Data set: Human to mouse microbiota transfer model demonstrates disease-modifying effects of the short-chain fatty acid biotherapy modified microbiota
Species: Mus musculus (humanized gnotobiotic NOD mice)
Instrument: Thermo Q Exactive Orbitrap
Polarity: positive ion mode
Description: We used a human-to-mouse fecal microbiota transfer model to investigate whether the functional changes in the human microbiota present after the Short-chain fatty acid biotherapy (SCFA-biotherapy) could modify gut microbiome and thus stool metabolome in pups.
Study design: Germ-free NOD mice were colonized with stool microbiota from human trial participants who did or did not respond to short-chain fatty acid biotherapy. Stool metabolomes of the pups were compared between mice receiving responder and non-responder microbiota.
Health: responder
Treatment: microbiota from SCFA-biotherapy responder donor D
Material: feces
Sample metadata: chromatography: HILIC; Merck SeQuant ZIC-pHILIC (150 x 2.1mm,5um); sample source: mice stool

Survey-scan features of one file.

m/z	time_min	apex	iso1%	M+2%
255.1343	9.95	1.7e7	15	-
309.1811	9.95	9.7e6	16	-
242.1028	9.97	1.6e7	11	-
233.1501	9.98	1.1e7	11	-
267.1344	10.01	4.9e7	17	3
237.1240	10.01	6.0e6	22	-
226.0386	10.03	6.3e6	-	-
209.0121	10.06	5.4e6	-	-
334.0927	10.11	5.7e6	17	-
259.1292	10.15	1.3e7	13	-
245.1133	10.15	9.4e6	11	-
137.0461	10.17	7.1e7	6	-
307.1320	10.18	5.6e6	-	-
226.1080	10.21	1.4e7	12	-
455.1891	10.23	8.0e6	21	-
196.0975	10.23	6.4e6	-	-
284.1365	10.24	7.0e6	-	-
112.0507	10.26	9.2e7	5	-
228.0983	10.26	3.7e7	11	-
275.1969	10.27	2.0e7	15	-
230.1139	10.27	2.0e7	-	-
198.0879	10.29	5.4e6	-	-
178.0616	10.30	5.7e6	-	-
244.1182	10.33	1.2e7	-	-
192.1237	10.33	5.1e6	-	-
174.0224	10.35	4.5e7	6	5
365.1564	10.35	6.9e6	-	-
255.1456	10.38	1.4e7	10	-
299.1236	10.39	7.8e6	-	-
160.0741	10.41	3.2e7	15	-
144.1022	10.41	1.3e7	10	-
140.0709	10.44	3.2e7	-	-
319.1403	10.44	1.4e7	14	-
196.0610	10.45	1.3e7	-	-
467.2508	10.47	1.3e7	28	-
341.1689	10.47	5.7e6	-	-
272.1130	10.50	1.3e7	12	-
132.1021	10.51	2.1e8	6	1
398.2041	10.51	5.3e6	21	-
285.1082	10.51	5.0e6	-	-
315.1666	10.53	1.2e8	15	3
254.1139	10.53	3.9e7	-	-
139.1193	10.53	2.7e7	-	-
366.1661	10.53	1.6e7	19	-
210.0877	10.53	1.2e7	-	-
342.1395	10.53	1.1e7	12	-
204.1235	10.53	7.9e6	10	-
86.0965	10.53	6.3e6	-	-
228.0508	10.53	5.1e6	-	-
186.0766	10.54	3.9e7	-	-
204.0872	10.56	6.6e7	9	2
226.0691	10.56	1.2e7	11	-
162.1128	10.56	5.7e6	-	-
234.0988	10.58	2.1e7	12	9
168.0659	10.58	1.2e7	10	-
141.0661	10.61	3.4e8	7	-
194.0853	10.61	8.6e6	14	-
213.0775	10.62	5.9e6	-	-
296.1346	10.62	5.8e6	-	-
146.0814	10.62	5.6e6	-	-
123.0555	10.64	5.6e7	-	-
262.1290	10.65	1.1e7	16	-
261.0953	10.65	9.6e6	-	-
189.0875	10.65	8.1e6	-	-
339.1548	10.65	7.7e6	-	-
162.0764	10.65	7.6e6	-	-
343.1619	10.67	2.5e7	16	-
164.0921	10.67	5.6e6	-	-
297.1449	10.70	2.0e7	16	-
159.0768	10.73	2.1e7	7	-
192.1387	10.73	8.9e6	-	-
144.0658	10.73	6.2e6	-	-
182.0817	10.74	4.4e7	11	-
208.0817	10.74	5.2e6	-	-
217.0983	10.74	5.0e6	-	-
163.0586	10.76	1.2e7	-	-
208.1180	10.76	8.3e6	-	-
190.0504	10.77	2.8e7	13	-
222.1341	10.77	6.5e6	-	-
230.0428	10.79	8.4e7	11	-
208.0609	10.80	6.0e8	12	1
162.0553	10.80	1.1e8	-	-
437.0962	10.80	1.5e7	23	-
216.0872	10.82	1.3e7	-	-
244.1295	10.82	5.0e6	-	-
290.1240	10.83	7.0e6	-	-
269.0885	10.85	6.1e7	13	2
453.2352	10.85	1.9e7	30	-
261.1446	10.85	6.9e6	-	-
137.0461	10.86	8.3e7	6	-
130.0865	10.86	7.1e7	7	-
327.1544	10.86	7.1e6	20	-
301.0897	10.86	5.6e6	-	-
291.0705	10.88	1.7e7	14	-
152.0571	10.89	2.0e7	7	-
274.1404	10.91	2.4e7	13	-
268.1047	10.91	1.6e7	-	-
182.0930	10.91	1.4e7	-	-
295.1418	10.91	7.3e6	-	-
225.0987	10.91	5.7e6	-	-
307.1406	10.92	4.5e7	15	-
218.1028	10.92	1.2e7	10	-
301.1514	10.94	3.9e7	14	-
288.1081	10.95	1.4e7	-	-
198.0767	10.97	1.5e7	10	-
217.1186	10.97	5.4e6	-	-
258.1090	10.98	7.7e6	10	-
139.1194	11.03	1.3e7	-	-
375.1924	11.03	6.1e6	-	-
232.1185	11.06	6.4e6	14	-
183.0746	11.08	5.0e6	-	-
161.0925	11.09	3.3e7	7	-
303.1553	11.11	2.7e7	14	-
173.0926	11.12	8.8e6	10	-
139.0505	11.14	3.5e7	7	-
184.0718	11.15	5.3e6	-	-
118.0865	11.18	1.8e8	6	-
204.0331	11.18	9.8e6	9	-
224.0784	11.20	5.3e7	7	-
246.0602	11.20	7.6e6	-	-
184.0644	11.24	1.8e8	5	5
128.0709	11.24	9.9e6	7	-
219.1345	11.24	9.9e6	-	-
154.0503	11.26	2.6e7	8	-
206.0463	11.26	1.3e7	-	-
144.1023	11.26	4.9e6	-	-
311.1219	11.27	1.0e7	-	-
289.1397	11.29	2.1e7	13	-
160.0609	11.29	1.1e7	-	-
158.0928	11.29	5.3e6	-	-
374.1566	11.30	7.9e6	21	-
260.1130	11.33	6.9e6	-	-
150.0587	11.35	6.1e7	6	-
170.0816	11.35	2.9e7	-	-
133.0321	11.35	1.3e7	-	-
216.0985	11.35	6.1e6	-	-
357.1648	11.35	4.9e6	22	-
156.0725	11.36	6.9e6	-	-
157.0612	11.41	7.1e7	7	-
302.1357	11.44	1.1e7	-	-
236.1498	11.47	1.9e7	12	-
327.1672	11.50	1.7e7	14	-
283.1289	11.50	6.8e6	15	-
188.0923	11.53	2.5e7	-	-
174.0767	11.53	6.8e6	-	-
204.1348	11.55	8.3e6	11	-
186.1131	11.56	9.1e6	10	13
187.1084	11.58	1.3e7	9	-
345.1774	11.59	3.1e7	18	5
258.1817	11.59	1.5e7	12	-
205.0980	11.59	1.4e7	-	-
188.0712	11.59	5.7e6	-	-
295.1655	11.59	5.0e6	-	-
218.1287	11.62	9.4e6	-	-
130.0501	11.64	1.0e7	7	-
186.0767	11.64	5.4e6	-	-
189.1239	11.65	1.8e8	8	1
162.1129	11.65	1.9e7	8	-
268.1046	11.65	1.5e7	-	-
244.0797	11.65	1.2e7	11	-
148.0971	11.65	6.9e6	-	-
198.0767	11.67	2.3e7	9	-
222.0978	11.67	1.0e7	-	-
206.1027	11.67	6.9e6	9	-
229.0689	11.67	6.0e6	-	-
310.1504	11.69	4.9e6	-	-
224.1134	11.70	1.6e7	10	-
246.0962	11.73	8.4e6	-	-
200.1038	11.75	1.6e7	-	-
260.1247	11.75	7.8e6	-	-
276.1560	11.79	2.7e7	14	2
331.1619	11.81	1.5e7	15	-
341.2074	11.81	9.9e6	20	-
160.0973	11.87	4.1e7	8	-
244.0932	11.87	1.6e7	12	-
184.0720	11.87	6.6e6	-	-
112.0507	11.88	8.7e6	-	-
266.0754	11.88	6.1e6	-	-
281.1501	11.94	1.2e7	16	-
274.0926	11.96	5.7e7	-	-
216.0874	11.96	2.0e7	12	-
132.1134	11.97	4.5e7	-	-
198.0880	11.99	6.6e6	-	-
230.1029	11.99	6.5e6	-	-
277.0899	12.00	7.7e6	-	-
275.0962	12.00	6.9e6	-	-
173.0426	12.00	6.0e6	-	-
314.0851	12.02	2.7e7	-	-
254.0888	12.02	6.6e6	-	-
290.1235	12.02	5.1e6	-	-
242.1027	12.07	1.3e7	14	-
175.1083	12.07	9.8e6	8	-
211.0719	12.07	5.3e6	-	-
303.1192	12.11	1.9e7	13	-
278.1242	12.11	5.0e6	-	-
318.1303	12.13	1.0e7	15	-
363.1414	12.13	6.3e6	-	-
141.0662	12.16	4.9e6	-	-
159.0769	12.17	1.2e7	7	-
172.1086	12.17	1.1e7	-	-
239.1396	12.17	9.7e6	15	-
246.1089	12.20	8.7e6	12	-
406.1018	12.20	7.1e6	-	-
130.0866	12.22	6.4e7	7	-
397.1365	12.22	4.9e6	-	-
289.1520	12.26	1.0e7	-	-
296.0994	12.28	1.2e7	-	-
200.0924	12.28	9.4e6	10	-
335.1607	12.28	9.1e6	27	-
371.1936	12.32	8.3e6	-	-
118.0865	12.35	4.6e7	6	-
256.0935	12.35	5.0e6	-	-
124.1003	12.37	1.1e7	-	-
189.1239	12.43	2.3e7	10	-
218.1139	12.43	1.8e7	8	-
202.0716	12.43	5.1e6	-	-
190.1079	12.47	4.2e7	-	-
182.0929	12.47	2.2e7	9	-
232.1295	12.47	1.9e7	-	-
347.0953	12.47	6.2e6	16	-
148.0970	12.47	5.0e6	-	-
202.0828	12.49	1.6e7	9	-
230.1139	12.51	1.2e8	10	-
146.1179	12.51	5.3e6	-	-
407.1663	12.52	7.0e6	22	-
116.0841	12.58	7.1e6	-	-
361.1721	12.60	4.8e7	-	-
118.0746	12.60	6.5e6	-	-
196.0974	12.64	5.3e6	-	-
116.0707	12.66	1.8e9	6	-
170.0928	12.66	1.3e7	9	-
117.0682	12.66	7.3e6	-	-
122.0846	12.67	2.9e7	-	-
231.1343	12.67	1.9e7	6	-
138.0527	12.67	6.3e6	-	-
116.0621	12.69	1.3e7	-	-
332.0758	12.69	5.8e6	-	-
116.0860	12.70	8.6e6	-	-
116.0568	12.72	1.2e7	-	-
362.1755	12.72	8.1e6	-	-
178.1079	12.72	8.0e6	-	-
116.0538	12.73	6.0e6	-	-
327.1165	12.75	7.5e6	-	-
340.1871	12.75	6.5e6	26	-
198.0879	12.76	5.7e6	14	-
190.1443	12.78	7.8e7	10	1
254.1027	12.78	1.2e7	-	-
220.1184	12.78	9.6e6	9	-
158.0927	12.78	9.1e6	9	-
215.1031	12.78	7.9e6	12	-
205.0824	12.78	7.3e6	-	-
305.1348	12.79	7.5e6	-	-
256.0819	12.81	1.4e8	13	1
124.0395	12.82	2.8e7	7	-
174.0766	12.84	2.5e7	9	-
272.1130	12.84	9.4e6	-	-
164.0922	12.87	2.6e7	8	-
160.0974	12.87	1.2e7	-	-
243.0962	12.87	5.6e6	-	-
199.0832	12.88	1.4e7	-	-
128.9537	12.88	1.3e7	-	-
264.1083	12.90	1.4e7	10	-
328.1148	12.90	6.8e6	19	-
286.0904	12.91	9.2e6	-	-
206.1028	12.91	6.1e6	-	-
160.1107	12.93	7.0e6	-	-
290.1361	12.93	6.9e6	17	-
160.1476	12.93	5.3e6	-	-
204.0873	12.94	1.1e7	-	-
160.1336	12.96	7.1e8	8	-
162.1128	12.99	9.6e7	7	-
270.0974	12.99	9.8e6	15	-
146.1179	13.00	4.6e8	8	-
182.0818	13.02	5.2e7	10	-
134.0815	13.02	1.8e7	-	-
146.0816	13.03	8.3e6	9	-
165.0550	13.03	7.5e6	-	-
364.1991	13.03	5.6e6	27	-
136.0761	13.05	5.6e6	-	-
284.1248	13.07	7.8e6	17	7
216.0874	13.07	7.7e6	-	-
319.1004	13.11	5.3e6	16	-
276.1196	13.13	3.2e7	-	-
166.0537	13.19	9.0e6	6	-
175.1083	13.23	8.2e6	-	-
357.1784	13.23	7.0e6	-	-
320.1457	13.28	1.2e7	-	-
176.0923	13.29	6.1e7	8	1
315.1553	13.35	6.4e6	-	-
246.1089	13.37	7.9e6	10	-
337.1375	13.37	7.7e6	18	-
233.1138	13.37	6.2e6	-	-
259.1292	13.39	1.1e7	-	-
162.0766	13.39	6.6e6	7	-
262.1404	13.40	1.3e7	12	-
192.1237	13.40	5.0e6	10	-
260.1245	13.45	3.7e7	11	-
255.1459	13.45	5.0e6	-	-
240.0872	13.46	1.0e8	12	1
323.1832	13.48	5.5e6	-	-
228.0985	13.52	6.1e6	10	-
258.0977	13.54	2.4e7	11	-
370.1976	13.54	1.6e7	22	-
277.1398	13.55	9.6e6	12	-
286.1404	13.57	8.3e6	13	-
364.1989	13.57	4.9e6	-	-
342.1662	13.60	1.6e7	15	-
304.1499	13.60	8.4e6	16	-
239.1396	13.60	7.1e6	17	-
365.1823	13.63	2.5e7	19	3
364.1484	13.63	9.9e6	-	-
104.0708	13.66	8.9e6	-	-
303.1191	13.66	7.8e6	-	-
130.0866	13.69	5.1e6	-	-
314.1097	13.71	1.0e7	-	-
168.0772	13.72	2.0e8	7	1
283.1409	13.74	1.2e7	12	-
140.0346	13.75	1.2e7	8	-
214.0717	13.75	6.2e6	-	-
205.1189	13.83	6.3e6	-	-
241.1301	13.84	1.3e7	12	-
272.1246	13.91	7.1e7	12	2
301.1516	13.94	6.2e6	-	-
244.1297	13.98	6.9e6	-	-
176.0923	14.00	1.3e7	9	-
285.1446	14.00	6.2e6	-	-
258.1105	14.07	9.8e7	9	1
252.1085	14.07	5.6e6	-	-
205.0825	14.10	7.2e6	-	-
224.1134	14.10	5.3e6	12	-
297.1450	14.21	1.1e7	-	-
146.0816	14.24	8.1e6	-	-
273.1448	14.24	6.5e6	-	-
291.1556	14.26	1.7e7	16	-
379.1830	14.30	9.8e6	19	-
269.1501	14.30	8.2e6	-	-
276.1440	14.36	1.2e7	-	-
239.1396	14.38	1.0e7	15	-
307.1505	14.39	1.8e7	-	-
204.0873	14.39	5.1e6	10	-
132.0659	14.41	1.9e7	-	-
226.0717	14.41	8.0e6	13	-
240.0484	14.41	6.9e6	9	-
190.0716	14.42	3.0e7	8	-
172.0609	14.42	9.9e6	-	-
203.1397	14.42	8.0e6	-	-
212.0537	14.46	7.3e6	9	-
218.0665	14.47	6.3e7	9	1
159.0769	14.47	5.8e6	8	-
120.0658	14.49	2.2e7	-	-
229.1300	14.52	2.9e7	10	-
125.0763	14.52	5.1e6	-	-
156.0772	14.53	3.9e7	6	-
217.1301	14.56	8.3e6	8	-
132.0771	14.61	4.3e7	5	-
230.1141	14.61	1.7e7	13	3
316.1506	14.61	1.0e7	-	-
302.1352	14.62	1.8e7	14	4
203.0533	14.64	2.5e7	7	-
225.1239	14.68	4.1e7	13	-
129.0661	14.68	9.6e6	6	-
175.0719	14.68	7.9e6	-	-
204.0985	14.70	7.0e6	-	-
189.1240	14.71	3.6e7	9	-
317.1461	14.73	9.5e6	-	-
90.0551	14.79	2.8e7	4	-
94.0622	14.79	5.2e6	-	-
331.1258	14.81	7.8e6	-	-
417.1988	14.84	1.2e7	-	-
272.1247	14.87	9.4e6	12	6
348.1291	14.87	7.9e6	-	-
102.0551	14.87	5.1e6	-	-
148.0607	14.88	2.5e8	6	1
299.1606	14.88	1.9e7	17	3
274.1403	14.90	8.0e6	12	-
227.1396	14.93	9.8e6	-	-
130.0502	14.96	6.2e7	-	-
357.1657	14.96	7.8e6	-	-
175.1082	15.02	6.7e6	10	-
190.1192	15.02	5.7e6	9	-
136.0640	15.02	4.9e6	-	-
147.0767	15.03	9.6e7	6	1
154.0876	15.03	1.2e7	-	-
224.0559	15.03	5.4e6	12	-
273.1562	15.05	6.5e7	11	-
271.1292	15.05	8.5e6	-	-
308.1343	15.05	5.7e6	-	-
285.1202	15.05	5.5e6	14	-
320.1456	15.19	2.7e7	14	4
312.0832	15.19	5.0e6	16	-
384.1506	15.20	6.2e6	-	-
255.1344	15.23	8.7e7	14	2
134.0450	15.23	1.9e7	5	-
301.1513	15.25	3.3e7	-	-
331.1255	15.29	8.7e6	-	-
307.1502	15.32	5.3e6	-	-
101.0599	15.35	3.9e7	6	-
118.0864	15.37	3.8e8	6	-
100.0758	15.37	1.8e7	7	-
329.1720	15.37	5.4e6	19	-
